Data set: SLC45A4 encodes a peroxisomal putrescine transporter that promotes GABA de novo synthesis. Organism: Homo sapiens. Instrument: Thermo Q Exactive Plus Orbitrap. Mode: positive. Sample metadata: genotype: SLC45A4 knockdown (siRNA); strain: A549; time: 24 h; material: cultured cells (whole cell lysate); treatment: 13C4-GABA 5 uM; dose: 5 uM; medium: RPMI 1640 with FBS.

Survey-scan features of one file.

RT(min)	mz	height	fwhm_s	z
6.52	154.645	3.2e5	1	-
6.53	210.956	1.6e6	3	-
6.53	142.051	1.2e6	3	-
6.53	329.006	1.1e6	7	1
6.53	164.033	1.1e6	2	-
6.53	294.938	7.4e5	4	-
6.53	365.135	4.2e5	5	1
6.53	520.944	3.4e5	3	-
6.54	284.972	2.7e6	5	1
6.54	426.987	1.6e6	20	-
6.54	316.920	8.3e5	3	-
6.54	308.933	4.7e5	3	-
6.54	272.956	4.2e5	3	-
6.54	624.929	3.7e5	3	-
6.54	378.920	3.1e5	3	-
6.54	344.984	2.3e6	21	1
6.54	366.975	1.2e6	5	-
6.54	518.965	1.1e6	17	-
6.54	398.923	7.7e5	4	-
6.54	542.927	3.6e5	3	-
6.54	492.906	3.1e5	2	-
6.54	614.953	2.9e5	4	-
6.54	460.923	2.8e5	3	-
6.55	738.915	3.6e5	3	-
6.55	600.968	3.5e5	3	-
6.55	508.990	8.0e5	18	-
6.55	448.978	6.4e5	9	-
6.55	685.932	5.7e5	5	-
6.55	521.927	3.0e5	3	-
6.56	90.977	2.0e6	3	-
6.56	632.951	1.4e6	13	-
6.56	390.993	7.2e5	15	-
6.56	603.930	4.9e5	4	-
6.56	756.456	4.4e5	3	-
6.56	493.012	4.2e5	18	-
6.56	530.980	3.1e5	5	-
6.56	820.917	3.0e5	3	-
6.56	293.962	1.2e6	17	-
6.56	714.954	1.2e6	12	-
6.56	633.452	4.8e5	3	-
6.57	598.988	8.7e5	12	1
6.57	786.953	6.6e5	15	-
6.57	590.993	5.6e5	16	1
6.57	527.974	3.8e5	4	-
6.57	931.940	2.9e5	3	-
6.58	165.013	1.3e6	14	-
6.58	622.976	2.8e5	12	-
6.59	146.019	1.2e7	14	1
6.59	497.966	2.6e6	13	-
6.59	106.997	1.3e6	4	-
6.59	354.008	3.0e5	8	-
6.59	796.956	8.2e5	11	-
6.59	519.980	7.2e5	5	-
6.59	272.006	3.6e5	8	-
6.59	531.960	2.8e5	6	-
6.60	456.965	6.2e6	15	-
6.60	580.470	9.9e5	11	-
6.60	907.980	9.2e5	7	-
6.60	601.982	6.6e5	6	-
6.60	937.001	6.1e5	6	-
6.60	606.955	4.7e5	12	-
6.60	736.967	2.8e5	2	-
6.60	418.988	3.7e6	9	1
6.60	844.021	1.5e6	7	-
6.60	650.493	1.5e6	8	-
6.60	106.997	1.4e6	10	-
6.60	854.998	1.3e6	6	2
6.60	785.979	1.0e6	10	-
6.60	744.476	8.0e5	9	-
6.60	720.515	7.9e5	5	-
6.60	878.959	7.3e5	10	-
6.60	255.986	6.8e5	13	-
6.60	867.480	5.9e5	8	-
6.60	650.995	5.5e5	7	-
6.60	642.983	4.6e5	7	2
6.60	770.960	3.2e5	5	-
6.60	966.021	2.8e5	5	2
6.61	567.988	8.5e6	8	1
6.61	813.996	1.5e6	7	-
6.61	802.015	1.3e6	5	1
6.61	436.011	2.9e5	9	-
6.61	664.996	1.4e6	8	-
6.61	679.514	8.8e5	5	-
6.61	703.474	8.7e5	9	-
6.61	761.517	7.5e5	5	-
6.61	989.983	5.4e5	7	-
6.61	360.946	4.3e5	15	-
6.62	268.998	3.1e8	12	1
6.62	186.995	2.9e8	14	1
6.62	351.001	1.3e8	11	1
6.62	433.004	8.8e7	10	1
6.62	515.007	5.3e7	9	1
6.62	597.009	3.3e7	8	1
6.62	254.982	1.2e7	12	-
6.62	538.968	1.1e7	13	-
6.62	761.015	1.1e7	8	1
6.62	526.987	8.1e6	9	1
6.62	105.996	7.2e6	15	-
6.62	843.017	6.5e6	7	-
6.62	649.991	5.0e6	7	-
6.62	336.985	4.7e6	10	-
6.62	516.986	4.7e6	14	1
6.62	690.992	3.5e6	8	1
6.62	925.020	3.4e6	7	-
6.62	866.979	3.2e6	10	-
6.62	500.991	2.4e6	9	1
6.62	527.489	2.2e6	9	-
6.62	948.981	2.0e6	8	1
6.62	720.013	1.9e6	6	-
6.62	703.977	1.4e6	10	1
6.62	825.977	1.3e6	8	2
6.62	732.496	1.1e6	7	-
6.62	375.965	1.1e6	16	-
6.62	621.472	8.7e5	10	-
6.62	638.513	8.3e5	7	-
6.62	814.498	6.7e5	6	1
6.62	802.518	5.9e5	5	-
6.62	937.502	5.5e5	4	-
6.62	713.005	3.9e5	4	2
6.62	845.023	3.7e5	7	-
6.62	754.006	3.5e5	5	-
6.62	911.004	3.4e5	6	-
6.62	572.962	3.0e5	5	-
6.62	540.972	2.9e5	10	-
6.62	695.965	2.8e5	7	-
6.62	104.992	3.1e8	15	1
6.62	679.012	2.0e7	8	1
6.62	620.970	9.4e6	12	-
6.62	608.990	5.8e6	8	1
6.62	784.976	5.3e6	10	-
6.62	172.979	3.6e6	13	-
6.62	90.977	2.9e6	12	-
6.62	731.994	2.8e6	7	1
6.62	568.490	2.4e6	8	-
6.62	638.011	2.2e6	7	1
6.62	582.994	1.8e6	8	1
6.62	895.999	9.0e5	5	2
6.62	556.008	7.9e5	5	-
6.62	560.981	7.6e5	9	-
6.62	597.510	6.7e5	5	-
6.62	884.019	6.4e5	5	2
6.62	472.996	6.2e5	14	-
6.62	908.481	5.3e5	5	-
6.62	978.001	5.2e5	5	2
6.62	715.455	4.7e5	11	-
6.62	843.519	4.6e5	5	-
6.62	829.001	4.5e5	8	1
6.62	688.958	4.4e5	10	-
6.62	773.998	3.5e5	6	-
6.62	806.988	3.3e5	6	-
6.62	605.981	3.0e5	5	-
6.62	925.521	2.8e5	6	-
6.63	485.986	1.8e6	9	-
6.63	609.491	1.8e6	8	-
6.63	672.005	3.8e5	5	-
6.63	672.995	3.6e5	13	-
6.63	654.964	3.3e5	9	-
6.63	666.000	2.9e5	9	-
6.63	702.973	7.4e6	11	-
6.63	772.995	2.0e6	7	2
6.63	743.974	2.0e6	9	-
6.63	691.494	1.3e6	8	-
6.63	228.021	8.7e5	12	-
6.63	926.024	8.6e5	6	1
6.63	457.968	7.5e5	13	-
6.63	746.999	7.3e5	9	-
6.63	683.984	5.1e5	5	-
6.63	765.987	3.3e5	5	-
6.64	353.005	2.5e6	11	-
6.64	434.984	1.1e6	15	-
6.64	785.477	6.7e5	8	-
6.64	867.982	6.6e5	9	-
6.64	949.481	4.5e5	5	-
6.64	724.986	3.8e5	7	-
6.64	580.973	3.6e5	9	-
6.64	847.990	3.2e5	5	-
6.64	814.999	3.1e5	6	-
6.64	564.980	3.1e5	10	-
6.64	631.003	2.8e5	7	-
6.64	227.991	1.0e6	18	-
6.64	498.467	6.4e5	12	-
6.64	960.961	4.3e5	4	1
6.64	486.487	4.1e5	9	-
6.64	838.458	3.6e5	9	-
6.65	661.972	2.8e6	9	1
6.65	539.469	1.2e6	12	2
6.65	919.961	4.9e5	10	2
6.65	278.944	5.8e5	16	-
6.65	301.141	5.4e5	18	-
6.66	337.988	4.0e5	10	-
6.66	613.963	3.2e5	10	2
6.66	374.962	1.3e7	16	-
6.66	579.969	3.1e6	11	-
6.66	105.027	3.7e5	5	-
6.66	972.941	3.7e5	6	-
6.66	797.458	3.5e5	10	-
6.66	442.949	3.0e5	14	-
6.67	292.959	2.0e7	17	-
6.67	621.974	1.3e6	12	-
6.67	662.474	7.6e5	10	-
6.67	524.952	4.7e5	9	-
6.67	890.940	5.6e5	12	1
6.68	837.958	8.2e5	11	-
6.68	868.955	3.2e5	13	-
6.68	376.966	3.0e5	15	-
6.68	673.952	1.3e6	13	-
6.68	509.947	1.3e6	14	-
6.68	755.955	1.0e6	11	-
6.68	144.984	4.9e5	16	-
6.68	950.957	3.9e5	7	-
6.68	592.452	3.7e5	7	-
6.69	849.938	3.8e5	7	2
6.69	294.963	3.8e5	16	-
6.69	861.917	3.0e5	6	-
6.69	808.937	9.3e5	13	-
6.69	767.935	6.0e5	7	-
6.69	674.454	5.4e5	12	-
6.69	551.450	4.0e5	5	-
6.70	726.934	9.7e5	10	-
6.70	468.946	5.5e5	11	-
6.70	879.460	3.3e5	11	-
6.70	656.912	3.2e5	5	-
6.70	744.976	2.9e5	10	-
6.70	685.933	6.3e5	7	-
6.70	212.972	4.6e5	17	-
6.71	105.042	1.0e6	10	-
6.71	603.930	6.2e5	7	-
6.71	392.347	4.0e5	14	-
6.71	510.935	2.8e5	5	-
6.71	706.932	3.6e5	9	-
6.72	226.987	1.9e7	18	-
6.72	591.950	1.2e6	13	-
6.72	622.950	1.2e6	16	-
6.72	704.952	8.9e5	15	-
6.72	496.958	5.7e5	13	-
6.72	270.977	2.2e6	18	-
6.72	540.947	1.2e6	17	-
6.72	550.948	1.2e6	14	-
6.72	644.931	1.1e6	15	-
6.72	510.448	3.6e5	9	-
6.72	615.910	3.2e5	6	-
6.72	104.958	2.8e5	2	-
6.73	562.929	9.5e5	8	-
6.73	578.960	4.4e5	11	-
6.73	533.908	2.9e5	6	-
6.74	738.914	3.6e5	7	2
6.74	480.926	8.5e5	8	-
6.74	458.944	7.8e5	12	1
6.74	521.927	4.8e5	7	-
6.74	460.923	3.2e5	7	-
6.75	411.009	6.5e5	19	-
6.75	750.895	2.8e5	2	-
6.75	376.941	1.5e6	10	-
6.76	332.951	1.4e6	10	1
6.76	542.927	4.2e5	8	-
6.76	624.929	3.8e5	8	-
6.76	436.962	3.5e5	11	-
6.76	492.907	3.1e5	6	-
6.76	532.951	2.8e5	8	-
6.77	250.948	4.3e6	9	1
6.77	398.923	7.8e5	9	1
6.77	95.077	6.0e5	1	-
6.77	414.955	5.2e5	10	-
6.78	128.953	2.4e7	21	1
6.78	272.956	4.1e5	11	-
6.78	210.956	2.1e6	11	-
6.78	294.938	8.2e5	10	-
6.78	261.109	6.2e5	13	1
6.78	378.920	2.9e5	7	-
6.79	316.920	9.9e5	8	-
6.79	520.944	4.0e5	8	1
6.79	337.104	3.2e5	11	-
6.80	274.910	3.7e5	6	-
6.80	318.899	3.6e5	7	-
6.80	167.168	6.6e5	7	-
6.80	302.973	3.1e5	10	-
6.80	549.055	2.8e5	4	-
6.81	234.917	1.1e6	7	-
6.81	296.918	4.0e5	8	-
6.81	299.109	2.9e5	14	-
6.81	215.125	5.9e5	18	-
6.81	217.104	5.6e5	16	1
6.82	168.946	1.3e6	9	-
6.82	173.078	8.6e5	15	-
6.82	166.667	3.4e6	12	-
6.82	174.149	8.8e5	11	-
6.82	409.010	6.3e5	5	1
6.82	106.972	4.8e5	16	-
6.82	273.167	3.3e5	21	-
6.83	467.052	6.9e5	4	1
6.83	303.046	4.1e6	6	1
6.83	383.203	1.5e6	14	1
6.83	385.049	1.4e6	5	1
6.84	327.008	1.8e6	6	-
6.84	410.990	2.8e5	7	-
6.84	255.092	1.8e6	6	-
6.84	337.095	8.7e5	4	1
6.84	154.058	8.5e5	4	-
6.84	305.026	4.7e5	6	-
6.85	221.044	7.3e6	7	1
6.85	261.036	1.8e6	7	1
6.85	138.035	1.3e6	7	-
6.85	137.028	3.9e5	8	-
6.85	216.116	3.8e5	8	-
6.85	328.987	3.4e5	8	-
6.85	245.005	7.4e5	8	1
6.85	220.037	3.9e5	7	-
6.86	139.041	2.5e7	7	1
6.86	179.033	7.8e5	9	-
6.86	183.691	5.6e5	4	2
6.86	284.997	5.4e5	8	-
6.86	419.098	3.0e5	6	-
6.87	203.223	1.3e6	22	1
6.87	379.032	4.3e5	14	-
6.87	138.044	3.0e5	7	-
6.87	281.052	3.0e5	19	1
6.88	159.185	4.4e5	20	-
6.88	361.056	3.8e5	7	1
6.88	120.070	6.1e5	10	-
6.89	132.077	8.3e6	9	1
6.89	91.441	6.1e5	11	-
6.89	100.112	1.6e6	22	-
6.90	94.071	3.4e6	11	-
6.90	93.065	1.0e6	10	-
6.90	110.027	7.2e5	9	-
6.90	92.059	5.8e5	10	-
6.90	91.052	3.5e5	11	-
6.91	297.030	7.6e5	19	-
6.91	95.077	7.2e7	11	1
6.91	94.081	7.8e5	11	-
6.91	98.087	5.9e5	9	-
6.91	239.665	4.7e5	14	2
6.91	107.120	4.4e5	16	-
6.91	199.049	3.1e5	17	-
6.92	132.065	1.2e6	13	1
6.92	114.128	1.5e6	17	-
6.93	146.165	4.0e6	21	-
6.94	256.053	5.7e5	16	1
6.96	147.168	3.2e5	21	-
7.02	175.119	3.4e5	21	-
7.02	196.131	4.6e5	11	-
7.03	195.624	1.6e6	15	-
7.03	194.122	9.3e5	10	-
7.04	151.083	4.6e5	9	-
7.04	124.024	2.9e5	18	-
7.04	195.128	5.8e6	11	-
7.06	199.001	9.7e5	22	1
7.06	165.051	3.5e6	22	1
7.06	168.154	3.3e6	16	2
7.07	196.125	3.8e5	14	-
7.08	181.028	8.6e6	21	1
7.08	140.002	3.4e6	20	1
7.08	241.049	1.2e6	18	1
7.08	184.045	5.4e5	20	-
7.08	199.999	4.4e5	22	-
7.08	158.012	3.8e5	23	-
7.08	200.023	2.4e6	19	-
7.08	154.645	6.9e5	17	2
7.08	225.072	3.9e5	17	-
7.09	222.055	5.1e5	17	-
7.13	196.619	4.6e5	15	-
7.15	162.112	1.6e6	9	-
7.21	406.279	7.1e5	78	1
7.23	129.066	7.2e5	10	-
7.27	120.066	3.3e5	22	-
7.30	360.180	3.6e5	334	-
7.43	79.044	2.5e6	13	-
7.43	122.081	1.0e6	36	-
7.43	168.154	6.4e5	9	2
7.43	123.007	3.5e5	15	-
7.52	90.055	4.5e6	9	1
7.75	90.073	4.0e5	2	-
7.77	89.067	7.0e5	2	-
7.77	88.070	4.6e5	2	-
7.79	378.248	8.0e5	337	-
7.79	361.221	5.4e5	140	-
7.81	147.076	6.2e6	15	1
7.81	130.050	1.9e6	14	1
7.81	198.065	1.5e6	22	1
7.82	84.045	5.2e5	18	-
7.82	168.154	4.5e5	17	-
7.83	169.058	1.6e6	13	-
7.84	89.067	1.5e6	4	-
7.84	152.089	5.6e5	15	-
7.84	177.087	9.5e5	14	-
7.84	212.155	5.4e5	16	-
7.85	373.142	2.9e5	15	-
7.85	108.084	6.5e6	11	-
7.85	91.058	1.0e6	10	-
7.85	329.178	9.3e5	8	1
7.85	158.073	5.9e5	5	-
7.85	351.159	5.2e5	11	1
7.85	158.060	4.5e5	14	-
7.85	419.274	3.3e5	101	1
7.86	104.071	6.8e6	11	1
7.86	176.083	1.7e7	13	-
7.86	192.057	2.7e6	14	1
7.86	175.077	2.6e6	13	-
7.86	87.045	1.3e6	12	1
7.86	107.081	4.1e5	10	-
